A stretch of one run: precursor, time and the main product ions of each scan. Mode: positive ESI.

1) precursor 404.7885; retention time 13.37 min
  121.0961  100
  205.0384  72
  254.9016  87
  277.1612  69
  289.8161  82
  289.9584  68
  306.9150  69
  321.2150  72
  337.2063  100
  338.2111  82
  339.8339  79
  340.2236  87
  362.2113  85
  364.8591  90

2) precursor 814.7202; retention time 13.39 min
  120.9582  18
  143.0818  19
  165.9658  21
  184.0669  100
  204.7621  18
  207.9950  47
  208.9990  20
  295.1582  25
  384.1470  23
  627.5403  20
  644.6640  18
  700.7007  23
  800.9424  20
  812.6514  18

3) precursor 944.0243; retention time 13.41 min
  84.0924  62
  104.0959  71
  172.1171  77
  274.0862  56
  332.1286  60
  472.1576  64
  587.6013  67
  604.6119  100
  606.5507  58
  620.4471  58
  650.8369  76
  744.1661  72
  784.7477  56
  830.6787  69

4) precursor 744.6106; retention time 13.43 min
  95.0778  19
  150.9040  15
  182.8562  17
  184.0674  100
  185.0636  14
  217.0847  19
  309.2864  16
  319.1895  14
  426.7289  18
  456.7396  20
  604.5482  16
  605.5515  16
  606.5702  14
  633.6841  14

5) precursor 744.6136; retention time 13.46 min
  119.9821  11
  136.0694  14
  184.0674  100
  185.0746  15
  213.1191  12
  265.2487  15
  268.1404  16
  288.9261  13
  371.1528  12
  482.8784  11
  601.5335  23
  605.5474  11
  612.7547  11
  672.6382  12

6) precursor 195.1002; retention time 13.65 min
  95.0390  29
  111.0724  26
  113.9553  22
  122.9401  40
  134.9542  22
  135.9847  19
  139.0223  27
  156.9664  100
  157.8351  8
  170.0637  25
  171.0433  15
  181.0794  30
  186.9249  22

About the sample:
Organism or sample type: Homo sapiens
MS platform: maXis
This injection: extract: ethyl acetate then methanol; method: maXis qTOF, positive mode; material: sputum; clinical group: cystic fibrosis
Title: 4y longitudinal
Keywords: cystic fibrosis, sputum
